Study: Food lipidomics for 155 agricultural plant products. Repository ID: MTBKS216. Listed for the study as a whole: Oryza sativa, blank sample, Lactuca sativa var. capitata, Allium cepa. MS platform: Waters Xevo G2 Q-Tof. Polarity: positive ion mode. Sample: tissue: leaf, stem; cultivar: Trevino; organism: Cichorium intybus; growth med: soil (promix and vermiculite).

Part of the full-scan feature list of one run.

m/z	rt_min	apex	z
624.4428	2.16	3.6e2	-
375.2727	2.16	3.5e2	-
838.5164	2.17	9.7e2	-
934.5533	2.17	5.1e2	-
787.4836	2.17	5.1e2	-
554.3867	2.17	3.8e2	-
620.4483	2.18	5.8e2	-
843.4996	2.18	4.9e2	-
585.4458	2.18	4.4e2	-
517.3892	2.18	3.7e2	-
991.5497	2.18	3.1e2	-
712.4619	2.19	9.7e2	-
583.4205	2.19	8.8e2	-
688.4785	2.19	3.2e2	-
357.2971	2.20	1.2e3	-
838.5308	2.20	1.1e3	1
588.3604	2.20	9.1e2	1
633.4155	2.20	7.3e2	1
707.4289	2.20	7.1e2	-
843.4598	2.20	4.7e2	-
763.4621	2.20	4.0e2	-
569.3958	2.20	7.0e2	-
536.3800	2.20	4.8e2	-
339.2893	2.20	3.8e2	-
724.4677	2.21	3.5e2	-
188.9589	2.22	7.2e2	-
759.5106	2.22	3.9e2	-
729.3980	2.22	3.6e2	-
600.4177	2.23	1.0e3	-
545.3933	2.23	7.3e2	-
759.4997	2.23	5.4e2	-
678.4704	2.25	8.4e2	-
617.4158	2.25	8.4e2	-
690.5082	2.25	3.7e2	-
706.5019	2.25	3.2e2	-
599.4078	2.26	1.2e3	-
300.2928	2.26	7.0e2	-
788.5090	2.27	8.9e2	-
389.2674	2.27	7.8e2	-
633.4025	2.27	5.1e2	-
813.5078	2.27	3.7e2	-
185.1165	2.29	1.2e3	-
617.4276	2.29	7.5e2	-
780.4455	2.29	5.9e2	-
633.4281	2.29	4.3e2	-
650.4346	2.30	7.1e2	-
660.4360	2.30	5.0e2	-
634.4155	2.30	4.9e2	-
734.4594	2.30	3.9e2	-
740.4845	2.32	6.2e2	-
646.4592	2.34	5.7e2	-
149.0227	2.34	3.7e2	-
305.2495	2.34	3.1e2	-
676.4502	2.36	1.1e3	-
457.3654	2.36	7.1e2	-
986.6132	2.36	5.7e2	1
711.4636	2.36	4.3e2	-
743.4334	2.38	1.3e3	-
721.4459	2.38	1.3e3	-
170.1291	2.38	7.8e2	-
714.4860	2.38	5.1e2	-
721.4684	2.38	4.5e2	-
818.5548	2.40	6.3e2	-
524.3675	2.40	5.6e2	-
738.4697	2.40	1.5e3	1
773.5146	2.42	1.4e3	1
777.4659	2.42	9.5e2	-
786.4802	2.42	8.7e2	-
188.9570	2.42	6.5e2	-
719.4694	2.42	4.1e2	-
623.3884	2.43	8.4e2	-
737.4810	2.43	7.2e2	-
354.3361	2.43	4.2e2	-
624.4123	2.45	4.1e2	-
618.4230	2.46	9.3e2	-
640.4382	2.46	5.1e2	-
619.4414	2.48	1.3e3	-
332.2904	2.48	9.9e2	-
815.5265	2.48	8.8e2	-
118.0849	2.48	4.9e2	-
812.5155	2.48	4.5e2	-
547.4062	2.51	6.2e2	-
188.9628	2.51	5.8e2	-
706.4979	2.51	5.1e2	-
182.1270	2.51	4.3e2	-
800.5065	2.51	4.2e2	-
776.5035	2.52	4.9e2	-
167.1063	2.54	8.8e2	-
349.2535	2.54	4.8e2	-
491.3476	2.54	4.7e2	-
757.4618	2.56	1.2e3	-
547.3678	2.56	6.1e2	-
733.4459	2.56	5.1e2	-
221.1518	2.56	4.4e2	-
688.4661	2.56	4.2e2	-
775.5178	2.56	3.8e2	-
604.4426	2.57	1.2e3	-
581.3943	2.57	1.1e3	-
582.4095	2.57	7.5e2	-
659.4739	2.57	5.0e2	1
619.4256	2.59	1.3e3	-
841.5497	2.59	1.0e3	1
149.0216	2.59	3.4e2	-
188.9548	2.61	7.8e2	-
627.4608	2.61	7.2e2	-
1078.2348	2.61	6.9e2	-
265.2524	2.61	5.4e2	-
820.5523	2.61	5.1e2	-
379.2731	2.61	3.6e2	-
771.4835	2.64	9.2e2	-
568.4199	2.64	5.7e2	-
758.4790	2.64	5.1e2	-
766.5020	2.66	8.1e2	-
1153.6719	2.66	7.2e2	-
397.3282	2.66	5.8e2	-
714.4988	2.66	4.5e2	1
623.4038	2.66	3.7e2	-
365.2448	2.68	3.4e2	-
1072.5681	2.69	1.3e3	-
509.3520	2.69	8.7e2	-
209.1540	2.69	4.6e2	-
219.1735	2.69	3.5e2	-
1071.5665	2.70	1.5e3	3
986.6078	2.70	1.5e3	-
1072.8946	2.70	9.7e2	-
600.3398	2.70	5.2e2	-
393.2851	2.70	4.2e2	-
773.5296	2.70	4.1e2	-
975.5412	2.70	3.5e2	-
968.5926	2.73	1.3e3	1
733.4542	2.73	1.1e3	-
602.3353	2.73	1.0e3	-
328.3179	2.73	9.5e2	-
816.5377	2.73	8.1e2	-
975.5769	2.73	7.2e2	1
602.3073	2.73	5.0e2	-
611.4576	2.73	4.9e2	-
969.6109	2.73	4.9e2	-
617.4130	2.74	1.0e3	-
118.0851	2.74	3.3e2	-
299.1898	2.75	4.7e2	-
714.5175	2.75	3.8e2	-
798.5040	2.75	3.3e2	-
843.5488	2.77	1.3e3	1
784.4719	2.78	9.9e2	-
169.1302	2.78	3.3e2	-
792.5235	2.80	9.1e2	-
421.2934	2.80	8.0e2	-
830.5518	2.83	1.5e3	1
190.9577	2.83	5.9e2	-
567.4288	2.85	1.1e3	-
520.3500	2.85	6.9e2	-
690.4978	2.85	5.1e2	-
420.7865	2.86	7.7e2	-
171.1466	2.86	6.7e2	-
780.5115	2.86	3.8e2	-
823.5716	2.87	8.6e2	-
566.3871	2.87	6.5e2	-
764.5159	2.87	3.1e2	-
604.4382	2.89	1.5e3	-
970.6147	2.89	1.0e3	1
221.1504	2.89	9.9e2	-
433.7944	2.89	8.7e2	2
747.4777	2.89	6.4e2	-
492.3682	2.89	3.6e2	-
299.1965	2.89	3.6e2	-
184.0741	2.89	3.3e2	-
730.4660	2.90	7.8e2	-
831.5318	2.91	5.2e2	-
791.5379	2.91	5.1e2	-
311.3150	2.91	4.3e2	-
828.5461	2.91	4.0e2	-
772.4959	2.91	3.5e2	-
617.4201	2.93	5.0e2	-
410.7736	2.93	5.0e2	2
439.3514	2.93	3.9e2	-
848.5776	2.94	1.5e3	-
465.3585	2.94	8.7e2	-
819.5498	2.94	8.2e2	-
361.2594	2.94	5.5e2	-
207.1504	2.94	3.9e2	-
849.5876	2.95	1.3e3	-
812.5165	2.95	1.2e3	-
830.5241	2.95	8.2e2	-
221.1555	2.95	6.5e2	-
715.5134	2.95	3.8e2	-
335.2623	2.95	3.7e2	-
379.2621	2.96	1.3e3	-
755.5152	2.96	1.1e3	-
820.5475	2.96	9.9e2	-
823.5475	2.96	6.7e2	-
664.4498	2.96	4.7e2	-
756.5017	2.96	4.1e2	-
759.4884	2.96	3.9e2	-
171.1500	2.96	3.8e2	-
796.5370	3.00	8.4e2	-
678.4812	3.00	6.6e2	-
844.5725	3.00	5.9e2	-
794.5186	3.02	5.2e2	-
488.3953	3.02	3.9e2	-
321.3147	3.03	8.7e2	-
796.5126	3.03	4.8e2	-
502.4016	3.03	3.8e2	-
454.3007	3.03	3.6e2	-
793.5433	3.03	3.1e2	-
491.3507	3.05	8.2e2	-
714.5071	3.05	6.2e2	-
817.5347	3.07	6.0e2	-
617.4273	3.07	5.5e2	-
414.2783	3.07	5.5e2	-
492.3615	3.07	4.3e2	-
413.7823	3.09	7.9e2	-
822.5668	3.11	1.5e3	1
261.1499	3.11	1.2e3	-
712.4778	3.11	5.2e2	-
587.4492	3.13	1.2e3	-
413.2652	3.13	9.0e2	-
814.5439	3.13	7.8e2	-
170.1295	3.13	7.5e2	-
569.4346	3.13	7.2e2	-
712.5083	3.13	4.4e2	1
588.4383	3.13	3.1e2	-
425.2981	3.16	1.1e3	-
190.9561	3.16	5.4e2	-
191.0707	3.16	4.8e2	-
811.6008	3.16	4.0e2	-
770.5361	3.16	4.0e2	-
463.3683	3.17	1.3e3	-
424.7912	3.17	1.1e3	-
411.7863	3.17	8.5e2	-
593.4387	3.17	7.4e2	-
775.5270	3.17	5.7e2	-
773.5570	3.17	4.5e2	-
773.5076	3.17	4.2e2	-
758.5692	3.17	3.9e2	-
783.5324	3.17	3.2e2	-
848.5720	3.19	1.3e3	-
338.2609	3.19	6.1e2	-
691.5036	3.19	5.7e2	-
800.5352	3.22	1.3e3	1
712.4887	3.22	8.4e2	-
782.5465	3.22	5.9e2	-
800.5725	3.22	5.1e2	-
802.5564	3.22	4.1e2	-
401.7788	3.23	1.4e3	2
149.9302	3.23	8.2e2	-
422.8065	3.23	7.7e2	2
596.4665	3.23	6.0e2	-
710.4816	3.23	4.1e2	-
763.5019	3.23	3.6e2	-
614.4787	3.23	3.6e2	-
949.6376	3.23	3.3e2	-
842.5692	3.25	1.2e3	-
780.5040	3.25	9.3e2	-
780.5513	3.25	8.5e2	-
782.4951	3.26	1.3e3	-
606.4728	3.26	8.4e2	-
181.1226	3.26	7.7e2	-
118.0863	3.28	4.6e2	-
715.5049	3.28	4.3e2	-
822.5167	3.28	3.3e2	-
852.6139	3.29	1.2e3	1
304.2629	3.29	9.9e2	-
794.5261	3.29	8.0e2	-
139.1503	3.29	6.7e2	-
715.4921	3.29	3.3e2	-
600.4290	3.31	1.1e3	-
774.5652	3.31	1.1e3	-
793.5405	3.31	9.5e2	-
337.2699	3.31	9.1e2	-
566.4005	3.31	5.8e2	-
791.5465	3.31	5.2e2	-
761.4938	3.31	5.0e2	-
816.5402	3.34	8.6e2	-
409.3790	3.34	7.9e2	-
720.4887	3.34	7.2e2	-
825.5881	3.34	6.3e2	-
818.5551	3.35	1.3e3	1
840.5508	3.35	1.3e3	-
399.3476	3.35	1.2e3	-
822.5504	3.35	7.9e2	-
412.7920	3.35	5.3e2	-
840.5405	3.36	1.0e3	-
447.3734	3.36	1.0e3	-
812.5721	3.36	9.6e2	-
147.9307	3.36	9.1e2	-
405.2723	3.36	7.8e2	-
416.3686	3.36	6.8e2	-
824.5648	3.36	6.6e2	-
615.4995	3.36	4.0e2	-
955.5398	3.38	9.3e2	-
799.5897	3.38	5.8e2	1
755.5257	3.41	1.6e3	-
939.5397	3.41	9.1e2	-
876.5344	3.41	6.1e2	-
575.5086	3.41	4.0e2	-
465.3566	3.45	4.6e2	-
449.3642	3.47	1.1e3	-
602.4263	3.47	4.6e2	-
827.5997	3.47	4.3e2	-
461.3702	3.47	4.2e2	-
758.5194	3.50	1.2e3	-
322.2640	3.50	8.2e2	-
793.5711	3.50	4.7e2	-
752.5207	3.54	1.1e3	-
806.5301	3.57	8.5e2	-
822.5482	3.57	6.7e2	-
803.5462	3.64	1.1e3	-
1452.0015	3.64	5.1e2	-
800.5407	3.68	4.4e2	-
944.6191	3.75	6.6e2	-
1461.0096	3.83	1.2e3	-
781.3751	3.83	1.1e3	-
427.3700	3.83	7.2e2	-
1432.9719	3.86	7.7e2	-
807.5329	3.86	3.9e2	-
866.5868	3.90	6.4e2	-
1402.0167	3.97	1.4e3	-
184.0745	3.97	1.1e3	-
1562.1101	4.01	1.5e3	-
1465.0426	4.01	1.3e3	-
425.7997	4.11	1.1e3	-
1510.0891	4.11	9.7e2	-
904.5589	4.11	7.7e2	-
793.5870	4.11	6.7e2	-
850.5941	4.15	1.6e3	1
1461.0749	4.15	1.4e3	-
767.5675	4.19	1.5e3	-
551.5043	4.19	1.5e3	-
184.0769	4.19	1.5e3	-
1460.0872	4.19	8.1e2	-
727.5223	4.19	5.1e2	-
339.2938	4.22	1.5e3	-
920.5595	4.22	1.4e3	-
838.6214	4.22	4.9e2	-
986.6662	4.26	5.8e2	-
844.6517	4.29	5.4e2	-
785.7760	4.29	3.4e2	-
1462.0952	4.32	6.5e2	-
926.5302	4.37	1.5e3	-
903.5654	4.37	1.2e3	-
1487.1034	4.37	1.2e3	-
731.5514	4.37	9.5e2	-
712.4968	4.37	9.3e2	-
826.5895	4.37	8.6e2	-
553.4407	4.37	5.2e2	-
1489.1153	4.37	5.1e2	-
149.0248	4.37	4.4e2	-
576.4896	4.37	4.4e2	-
923.5275	4.43	1.4e3	-
840.6247	4.50	6.6e2	-
453.4706	4.50	6.1e2	-
896.6805	4.54	1.1e3	-
951.5239	4.54	1.0e3	-
760.4067	4.58	6.2e2	-
989.7003	4.61	1.3e3	-
1547.1784	4.61	1.1e3	-
808.5913	4.61	1.1e3	1
715.5067	4.61	5.1e2	-
792.5420	4.61	4.0e2	-
810.6113	4.64	8.2e2	-
730.5453	4.64	3.9e2	-
732.5537	4.66	6.8e2	-
892.5120	4.66	4.9e2	-
430.3686	4.68	1.2e3	-
685.5259	4.68	4.6e2	-
190.9641	4.68	3.8e2	-
905.5702	4.75	1.3e3	-
802.6399	4.75	9.8e2	-
621.5492	4.75	7.8e2	-
339.2867	4.75	6.3e2	-
704.5357	4.75	5.9e2	-
817.5801	4.75	5.7e2	-
818.5711	4.75	3.9e2	-
713.4734	4.75	3.4e2	-
758.4717	4.78	5.4e2	-
597.4877	4.78	4.1e2	-
649.5526	4.82	1.2e3	-
631.5732	4.82	4.7e2	-
188.9583	4.85	1.1e3	-
843.5839	4.85	8.1e2	-
734.5775	4.85	5.7e2	-
692.5314	4.85	3.2e2	-
648.5548	4.88	6.7e2	-
883.5282	4.88	5.3e2	-
991.7204	4.88	5.2e2	-
118.0856	4.88	3.6e2	-
842.5870	4.91	9.3e2	-
677.5878	4.91	7.9e2	-
747.5951	4.91	5.1e2	-
901.5554	4.91	4.9e2	1
896.6688	4.94	1.3e3	1
567.4165	4.94	7.5e2	-
889.4974	4.94	6.3e2	-
744.5503	4.94	4.6e2	-
449.3398	4.94	3.8e2	-
801.6536	4.96	1.4e3	-
640.5859	4.96	1.1e3	-
949.5808	4.96	8.3e2	1
392.2882	4.96	3.9e2	-
